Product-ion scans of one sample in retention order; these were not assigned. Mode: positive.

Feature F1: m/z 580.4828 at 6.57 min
Product m/z	Relative [%]
577.426	35
577.335	19
574.369	19
572.402	100
571.904	94
481.299	20
480.803	19
365.135	19
177.110	36
133.085	39

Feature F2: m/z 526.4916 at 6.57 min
Product m/z	Relative [%]
510.406	59
509.404	100
428.253	20
327.203	70
265.163	25
221.138	22
199.123	23
177.110	31
133.087	30
117.092	27

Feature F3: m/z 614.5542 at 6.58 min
Product m/z	Relative [%]
598.458	48
597.456	100
415.254	21
315.296	25
271.261	28
243.153	16
227.241	22
221.139	17
177.118	20
133.086	17

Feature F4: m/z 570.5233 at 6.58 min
Product m/z	Relative [%]
554.432	26
553.432	100
480.809	14
371.225	25
315.289	18
309.189	13
221.136	16
177.110	17
133.086	23
117.091	12

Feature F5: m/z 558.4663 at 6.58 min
Product m/z	Relative [%]
552.870	51
552.362	60
550.894	49
550.389	86
549.889	100
333.189	22
289.162	25
177.113	20
133.087	52
124.077	20

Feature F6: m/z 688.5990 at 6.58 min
Product m/z	Relative [%]
685.512	43
673.495	31
672.494	60
671.495	100
503.308	39
309.189	28
221.137	34
177.111	34
134.092	29
133.086	39

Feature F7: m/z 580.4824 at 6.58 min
Product m/z	Relative [%]
578.424	58
574.866	31
574.375	64
572.402	69
571.897	87
417.265	32
221.137	47
177.113	83
133.084	100
124.081	50

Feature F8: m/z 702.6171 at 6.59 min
Product m/z	Relative [%]
686.513	43
685.509	100
606.434	15
605.423	26
503.307	17
365.137	12
315.286	13
271.261	18
177.113	18
133.085	25

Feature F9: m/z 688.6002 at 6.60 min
Product m/z	Relative [%]
686.523	57
672.495	76
671.493	93
605.425	70
503.311	54
309.186	46
301.275	41
265.163	41
221.139	39
133.086	100

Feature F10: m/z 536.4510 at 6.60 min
Product m/z	Relative [%]
530.859	18
530.355	36
528.881	19
528.377	77
527.874	100
436.775	24
428.259	14
221.141	12
133.087	33
102.067	22

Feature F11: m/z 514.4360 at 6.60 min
Product m/z	Relative [%]
508.843	11
508.338	45
506.867	26
506.367	53
505.862	100
417.238	13
414.761	26
177.110	9
133.084	24
102.067	9

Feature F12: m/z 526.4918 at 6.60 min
Product m/z	Relative [%]
510.406	44
509.403	100
494.309	26
428.265	25
328.202	22
327.201	69
221.138	25
199.124	24
177.112	55
133.085	57

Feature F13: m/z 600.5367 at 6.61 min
Product m/z	Relative [%]
598.246	13
585.236	13
584.239	32
583.235	100
415.105	26
301.167	24
257.154	12
221.063	21
177.049	15
133.040	15

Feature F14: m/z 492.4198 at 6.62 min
Product m/z	Relative [%]
486.654	17
486.156	34
484.680	26
484.180	52
483.678	100
475.163	7
395.084	14
393.112	10
384.100	16
133.038	22

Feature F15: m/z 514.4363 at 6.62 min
Product m/z	Relative [%]
512.235	67
509.166	15
508.658	21
508.158	51
506.686	23
506.184	100
505.683	93
495.214	26
415.117	15
133.038	33

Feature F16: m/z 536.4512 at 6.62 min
Product m/z	Relative [%]
530.665	30
530.166	31
528.694	29
528.193	61
527.686	100
301.167	18
177.051	15
134.041	16
133.039	73
124.034	23

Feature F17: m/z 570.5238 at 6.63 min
Product m/z	Relative [%]
555.239	8
554.235	34
553.234	100
371.097	28
315.176	9
271.167	15
265.068	9
221.062	8
177.049	12
133.038	22

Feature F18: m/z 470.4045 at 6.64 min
Product m/z	Relative [%]
468.223	35
464.151	38
462.676	18
462.173	52
461.672	100
451.202	31
373.080	20
362.092	15
265.073	8
133.039	14

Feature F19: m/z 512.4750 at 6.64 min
Product m/z	Relative [%]
496.214	35
495.213	100
406.104	11
328.086	7
327.084	24
301.166	11
257.156	16
221.061	20
177.049	19
133.038	24

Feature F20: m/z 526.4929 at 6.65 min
Product m/z	Relative [%]
511.409	12
510.408	36
509.405	100
421.350	5
328.204	6
327.202	38
271.262	5
221.139	6
177.112	14
133.087	22

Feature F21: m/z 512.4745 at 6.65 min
Product m/z	Relative [%]
496.390	31
495.390	100
414.757	24
327.200	20
301.274	13
265.163	14
257.247	23
221.138	19
177.111	26
133.086	49

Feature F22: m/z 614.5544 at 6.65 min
Product m/z	Relative [%]
598.458	22
597.459	100
416.254	7
415.253	25
271.264	15
265.164	11
221.138	20
177.113	21
133.086	23
117.092	6

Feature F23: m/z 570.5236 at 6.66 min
Product m/z	Relative [%]
555.430	13
554.433	52
553.430	100
372.232	10
371.227	54
315.286	18
271.263	10
221.138	11
177.113	17
133.086	16

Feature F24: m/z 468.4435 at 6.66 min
Product m/z	Relative [%]
452.366	42
451.361	100
362.221	18
301.272	18
283.173	36
257.246	24
221.140	19
199.125	9
177.111	16
133.086	29

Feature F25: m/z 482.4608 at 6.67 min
Product m/z	Relative [%]
467.381	6
466.380	28
465.379	100
284.179	10
283.177	48
271.264	9
221.138	10
183.209	6
177.112	18
133.086	28

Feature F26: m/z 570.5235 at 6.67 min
Product m/z	Relative [%]
555.434	10
554.435	27
553.429	100
371.227	45
315.289	10
271.262	6
265.166	7
221.139	14
177.113	14
133.087	22

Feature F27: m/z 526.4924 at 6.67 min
Product m/z	Relative [%]
510.408	36
509.403	100
421.348	8
327.202	36
239.154	6
221.140	9
183.213	8
177.113	13
134.089	6
133.085	17

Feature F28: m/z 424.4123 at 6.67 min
Product m/z	Relative [%]
408.338	20
407.337	100
318.196	25
257.243	13
239.149	47
221.138	20
213.223	11
177.111	13
133.086	27
117.092	11

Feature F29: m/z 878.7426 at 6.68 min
Product m/z	Relative [%]
862.622	55
861.612	100
796.539	30
795.549	51
707.501	29
573.367	26
359.311	31
353.220	30
183.210	45
133.087	53

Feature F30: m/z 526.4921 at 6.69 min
Product m/z	Relative [%]
510.411	26
509.405	100
328.207	11
327.201	44
315.288	7
271.263	7
265.163	8
221.138	11
177.112	17
133.086	30

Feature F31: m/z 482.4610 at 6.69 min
Product m/z	Relative [%]
467.390	6
466.384	25
465.378	100
315.286	9
284.180	6
283.174	59
271.263	7
221.137	6
177.110	14
133.084	23

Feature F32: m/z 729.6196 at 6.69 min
Product m/z	Relative [%]
554.415	33
547.334	86
359.320	32
315.288	79
265.165	36
221.139	62
183.211	38
178.114	31
177.112	100
133.086	75

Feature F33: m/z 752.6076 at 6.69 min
Product m/z	Relative [%]
749.570	100
748.567	47
532.767	14
469.888	13
430.210	12
423.199	12
391.192	15

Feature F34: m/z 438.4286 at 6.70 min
Product m/z	Relative [%]
422.354	25
421.352	100
315.288	8
240.154	7
239.149	57
221.138	8
195.123	7
181.191	9
177.110	22
133.086	31

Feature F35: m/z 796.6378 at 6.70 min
Product m/z	Relative [%]
794.913	38
794.560	45
793.599	71
792.596	100
776.569	36
775.574	35
653.806	33
598.970	42
481.292	35
397.255	42

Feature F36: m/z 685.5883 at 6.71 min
Product m/z	Relative [%]
504.307	34
503.305	88
315.289	40
309.191	31
271.262	35
265.163	36
222.143	29
221.137	39
177.113	46
133.086	100

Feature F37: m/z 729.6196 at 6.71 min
Product m/z	Relative [%]
641.474	32
547.328	53
397.239	39
353.216	45
315.289	78
271.266	65
265.160	45
221.138	63
177.112	100
133.087	57

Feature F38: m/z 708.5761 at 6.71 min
Product m/z	Relative [%]
706.987	15
706.537	14
706.485	15
705.549	62
704.540	40
688.516	22
687.516	18
366.142	44
365.134	100
135.094	13

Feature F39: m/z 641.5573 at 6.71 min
Product m/z	Relative [%]
459.280	60
338.106	32
337.105	93
326.201	35
325.200	100
315.290	24
309.194	19
221.139	18
177.112	47
133.086	33

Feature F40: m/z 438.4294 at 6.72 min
Product m/z	Relative [%]
422.356	28
421.352	100
315.287	6
271.271	5
240.151	20
239.149	89
221.135	8
195.118	5
177.111	14
133.085	38

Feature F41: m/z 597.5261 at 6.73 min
Product m/z	Relative [%]
415.251	89
327.200	19
315.290	68
271.264	31
265.162	41
227.237	22
221.140	43
183.210	27
177.113	77
133.086	100

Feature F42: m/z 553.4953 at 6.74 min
Product m/z	Relative [%]
372.232	24
371.226	100
315.289	28
271.261	31
265.166	28
221.136	32
183.211	31
178.114	16
177.113	60
133.085	79

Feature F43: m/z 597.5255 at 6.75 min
Product m/z	Relative [%]
416.257	26
415.254	99
315.290	35
271.262	23
265.161	32
221.136	28
183.210	29
177.113	61
133.086	100
117.091	24

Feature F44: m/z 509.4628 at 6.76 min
Product m/z	Relative [%]
328.205	22
327.201	100
315.286	13
271.265	13
221.138	18
183.212	10
178.116	14
177.112	63
133.086	63
113.133	11

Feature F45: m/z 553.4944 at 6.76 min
Product m/z	Relative [%]
371.228	100
327.200	28
315.290	24
283.177	22
271.258	25
222.139	21
221.140	33
183.208	28
177.112	60
133.085	92

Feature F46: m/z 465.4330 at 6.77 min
Product m/z	Relative [%]
315.293	15
284.181	18
283.175	100
271.263	12
221.138	11
195.121	10
177.112	27
134.090	10
133.085	39
131.072	11

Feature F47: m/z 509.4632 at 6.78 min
Product m/z	Relative [%]
327.267	17
327.201	100
233.078	14
227.239	17
221.141	17
183.209	23
177.113	31
135.100	13
133.087	50
117.091	18

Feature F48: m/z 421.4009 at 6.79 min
Product m/z	Relative [%]
315.288	8
240.154	21
239.150	100
227.236	7
195.121	8
183.206	15
177.112	21
151.097	8
133.086	51
127.146	12

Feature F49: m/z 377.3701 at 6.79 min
Product m/z	Relative [%]
196.127	16
195.122	100
177.111	9
151.097	9
149.061	6
133.085	30
127.145	10
111.120	6
99.114	6
85.941	8

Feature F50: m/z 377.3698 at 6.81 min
Product m/z	Relative [%]
355.185	12
271.260	10
195.123	100
178.113	9
177.112	15
151.094	10
140.986	8
135.094	7
133.086	29
107.070	12

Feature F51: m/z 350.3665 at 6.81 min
Product m/z	Relative [%]
334.304	12
333.302	25
252.152	4
239.238	4
230.151	10
227.229	5
152.098	10
151.096	100
133.087	19
107.073	4

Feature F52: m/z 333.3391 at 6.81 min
Product m/z	Relative [%]
309.206	8
285.008	9
248.064	7
237.981	7
151.095	46
150.062	19
149.061	100
133.087	15
106.039	13
105.033	24

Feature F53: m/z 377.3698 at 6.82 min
Product m/z	Relative [%]
337.113	7
305.240	7
272.264	7
253.204	7
196.125	16
195.122	100
177.114	11
151.096	25
135.092	7
133.085	72

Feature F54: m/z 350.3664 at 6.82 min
Product m/z	Relative [%]
334.303	6
333.299	22
184.206	5
152.098	6
151.096	100
133.088	10
127.147	4
117.090	4
113.132	6
107.070	6

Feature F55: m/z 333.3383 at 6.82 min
Product m/z	Relative [%]
309.916	6
243.079	5
152.098	5
151.097	36
151.063	13
150.062	7
149.060	100
133.082	9
105.034	22
90.982	6

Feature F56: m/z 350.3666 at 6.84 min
Product m/z	Relative [%]
348.112	4
334.301	8
333.298	19
153.103	4
152.098	8
151.097	100
141.167	4
133.086	12
107.072	7

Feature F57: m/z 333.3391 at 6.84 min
Product m/z	Relative [%]
288.702	8
183.214	6
151.096	19
150.063	14
149.059	100
120.080	5
107.072	6
106.039	7
105.033	63
92.981	7

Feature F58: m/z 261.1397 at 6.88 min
Product m/z	Relative [%]
259.097	62
225.175	90
225.152	100

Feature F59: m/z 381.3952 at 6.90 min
Product m/z	Relative [%]
299.144	65
241.198	85
201.160	100
191.182	65
147.115	100
145.100	100
133.105	63
131.085	76
129.073	78
105.068	96

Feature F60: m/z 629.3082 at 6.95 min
Product m/z	Relative [%]
463.292	41
428.361	34
397.038	30
382.360	30
338.103	100
337.106	41
261.108	30
179.179	33
105.030	48
103.036	30

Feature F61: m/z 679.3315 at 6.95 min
Product m/z	Relative [%]
677.475	9
676.459	4
367.141	6
366.141	28
365.136	100
338.108	22
337.104	58
189.041	6
105.035	4
104.112	4

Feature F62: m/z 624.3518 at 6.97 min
Product m/z	Relative [%]
581.278	10
487.351	9
427.178	21
369.133	23
337.110	16
261.107	9
221.118	25
164.079	21
163.075	100
105.034	44

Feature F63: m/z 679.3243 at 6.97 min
Product m/z	Relative [%]
677.487	6
367.139	6
366.140	23
365.137	100
350.215	5
338.107	13
337.105	51
330.164	5
306.263	5
135.166	5

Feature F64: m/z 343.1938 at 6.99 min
Product m/z	Relative [%]
341.265	7
301.153	7
253.094	5
224.066	5
191.113	5
164.079	11
163.110	9
163.075	100
132.104	5
105.033	60

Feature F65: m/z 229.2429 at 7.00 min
Product m/z	Relative [%]
173.151	35
149.131	35
149.060	93
145.121	34
139.109	44
131.107	32
125.094	36
109.103	41
103.074	100
95.086	39

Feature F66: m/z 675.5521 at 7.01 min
Product m/z	Relative [%]
377.220	4
366.140	13
365.135	100
360.175	4
343.158	5
338.113	4
337.104	50
163.074	7
146.090	4
117.090	5

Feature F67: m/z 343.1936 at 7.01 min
Product m/z	Relative [%]
315.048	7
275.261	8
235.183	7
218.194	7
164.079	13
163.075	100
106.037	10
105.078	8
105.033	49
95.084	6

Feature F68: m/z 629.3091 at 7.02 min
Product m/z	Relative [%]
623.943	52
623.435	84
622.937	100
525.336	62
513.378	47
305.748	41
287.176	48
285.276	68
261.109	52
177.114	37

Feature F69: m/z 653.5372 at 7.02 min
Product m/z	Relative [%]
366.142	3
365.133	4
339.112	4
338.108	24
337.104	100
333.188	3
177.114	6
133.088	6

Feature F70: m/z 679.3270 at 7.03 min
Product m/z	Relative [%]
677.352	11
558.413	4
557.400	3
367.144	7
366.141	19
365.136	100
339.113	4
338.104	13
337.104	60
239.084	5

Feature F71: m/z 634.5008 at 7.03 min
Product m/z	Relative [%]
632.448	28
631.952	90
631.448	100
631.236	22
623.437	13
622.933	13
337.101	36
177.110	13
133.086	23
102.067	15

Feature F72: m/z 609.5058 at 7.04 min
Product m/z	Relative [%]
601.428	44
600.920	49
532.388	30
531.390	100
396.368	65
395.367	96
163.074	34
133.086	54
117.090	27
105.033	31

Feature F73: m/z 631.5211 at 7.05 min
Product m/z	Relative [%]
629.233	100
628.312	11
553.431	18
507.200	22
410.125	12
409.128	29
337.105	16
262.115	12
261.109	33
133.085	16

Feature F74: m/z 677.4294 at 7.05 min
Product m/z	Relative [%]
675.475	5
575.426	6
558.411	7
557.399	22
367.140	7
366.139	14
365.137	100
338.105	16
337.105	59
142.941	6

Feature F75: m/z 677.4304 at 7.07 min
Product m/z	Relative [%]
675.465	9
605.338	6
557.398	12
366.137	31
365.136	100
338.109	23
337.106	59
149.061	5
105.029	8
95.931	7

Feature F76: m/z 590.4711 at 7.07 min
Product m/z	Relative [%]
588.926	13
588.422	40
587.926	100
587.425	78
579.416	26
578.913	18
457.311	12
411.361	13
337.107	15
133.084	13

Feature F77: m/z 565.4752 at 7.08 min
Product m/z	Relative [%]
559.875	24
559.381	32
557.899	24
557.400	45
556.896	100
458.788	14
377.217	15
333.176	14
134.089	13
133.086	32

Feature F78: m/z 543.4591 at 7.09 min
Product m/z	Relative [%]
537.362	61
536.379	18
535.887	29
535.383	57
534.882	100
436.783	19
337.102	31
254.142	17
177.112	24
133.086	26

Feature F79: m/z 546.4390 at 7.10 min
Product m/z	Relative [%]
544.901	18
544.401	48
543.899	100
543.395	75
537.364	34
535.888	22
535.386	29
534.886	27
337.103	32
133.085	23

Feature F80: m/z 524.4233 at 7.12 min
Product m/z	Relative [%]
522.889	27
522.387	39
521.888	100
521.384	93
516.350	14
515.849	35
515.348	49
513.872	30
513.370	51
512.870	69

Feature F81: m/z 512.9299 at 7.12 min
Product m/z	Relative [%]
511.335	100
509.836	51
504.361	55
417.235	56
285.281	47
269.241	42
197.227	44
177.090	51
133.084	49
102.067	67

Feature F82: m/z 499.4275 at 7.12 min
Product m/z	Relative [%]
494.336	10
493.836	33
493.336	26
491.865	19
491.358	64
490.856	100
421.194	14
395.228	11
384.234	8
133.084	9

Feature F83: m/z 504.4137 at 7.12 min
Product m/z	Relative [%]
502.855	22
502.352	70
501.849	100
501.316	15
494.339	17
493.840	23
493.334	44
395.225	13
374.261	10
133.086	10

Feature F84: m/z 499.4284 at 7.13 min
Product m/z	Relative [%]
497.359	5
493.838	24
493.336	36
492.353	5
491.863	15
491.360	45
490.858	100
395.225	6
392.752	10
133.085	10

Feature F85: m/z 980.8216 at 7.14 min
Product m/z	Relative [%]
977.759	57
640.770	60
537.436	60
373.899	65
368.386	55
337.109	63
201.145	60
184.125	70
134.091	60
133.085	100

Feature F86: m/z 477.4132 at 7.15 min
Product m/z	Relative [%]
471.825	17
471.325	43
470.348	13
469.842	33
469.345	67
468.845	100
373.213	13
370.731	12
177.111	13
133.087	14

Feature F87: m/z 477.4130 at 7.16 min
Product m/z	Relative [%]
472.329	9
471.826	19
471.325	57
470.345	9
469.843	13
469.344	53
468.844	100
373.217	10
362.221	7
133.086	13

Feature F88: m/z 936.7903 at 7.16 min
Product m/z	Relative [%]
920.643	94
919.672	81
420.194	54
395.378	69
309.196	77
259.152	54
221.141	58
177.115	54
168.061	52
133.086	100

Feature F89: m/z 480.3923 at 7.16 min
Product m/z	Relative [%]
477.856	40
477.355	50
472.323	30
471.827	89
471.320	100
470.351	28
469.347	46
468.847	88
373.212	38
177.111	28

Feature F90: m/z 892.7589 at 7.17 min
Product m/z	Relative [%]
889.536	40
876.630	100
875.629	94
551.937	32
309.191	44
177.114	51
167.085	33
133.085	42
131.074	30
111.120	31

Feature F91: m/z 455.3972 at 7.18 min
Product m/z	Relative [%]
450.313	12
449.812	27
449.309	50
447.839	14
447.332	56
446.832	100
438.314	21
351.198	14
348.720	14
133.086	14

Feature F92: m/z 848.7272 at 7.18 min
Product m/z	Relative [%]
832.611	74
831.607	100
332.031	20
329.309	41
309.195	23
297.255	20
285.278	37
177.114	25
133.088	58
89.060	22

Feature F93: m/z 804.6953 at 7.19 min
Product m/z	Relative [%]
787.581	100
591.362	44
548.400	41
547.403	36
311.188	100
294.178	36
293.177	87
221.134	37
177.111	41
133.086	31

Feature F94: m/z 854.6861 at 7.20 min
Product m/z	Relative [%]
852.638	68
851.633	81
850.639	100
562.355	45
560.410	37
545.333	44
442.224	37
345.206	37
293.172	38
133.087	55

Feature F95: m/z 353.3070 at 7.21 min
Product m/z	Relative [%]
351.218	42
330.160	61
313.178	47
311.123	38
218.040	49
217.038	100
202.031	43
201.020	68
199.029	44
132.995	57

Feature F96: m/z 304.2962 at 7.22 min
Product m/z	Relative [%]
296.231	78
293.125	78
268.019	85
261.246	78
241.114	82
207.136	82
163.074	78
153.128	93
123.053	100
102.069	100

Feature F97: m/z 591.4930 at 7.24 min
Product m/z	Relative [%]
430.374	4
429.374	11
413.366	6
412.365	29
411.362	100

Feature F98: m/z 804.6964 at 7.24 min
Product m/z	Relative [%]
802.409	60
787.586	100
619.647	55
472.357	57
348.004	57
337.100	71
329.204	55
312.198	74
285.278	55
184.090	55

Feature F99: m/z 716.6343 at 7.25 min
Product m/z	Relative [%]
701.534	16
700.530	25
699.524	100
329.304	17
286.281	9
285.280	7
265.164	11
221.138	10
177.111	21
133.086	24

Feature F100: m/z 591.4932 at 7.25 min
Product m/z	Relative [%]
430.370	5
429.370	14
413.369	6
412.366	39
411.362	100
185.132	3
143.085	3
107.051	5

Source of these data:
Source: Homo sapiens
Instrument: maXis
This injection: material: skin swab
Study: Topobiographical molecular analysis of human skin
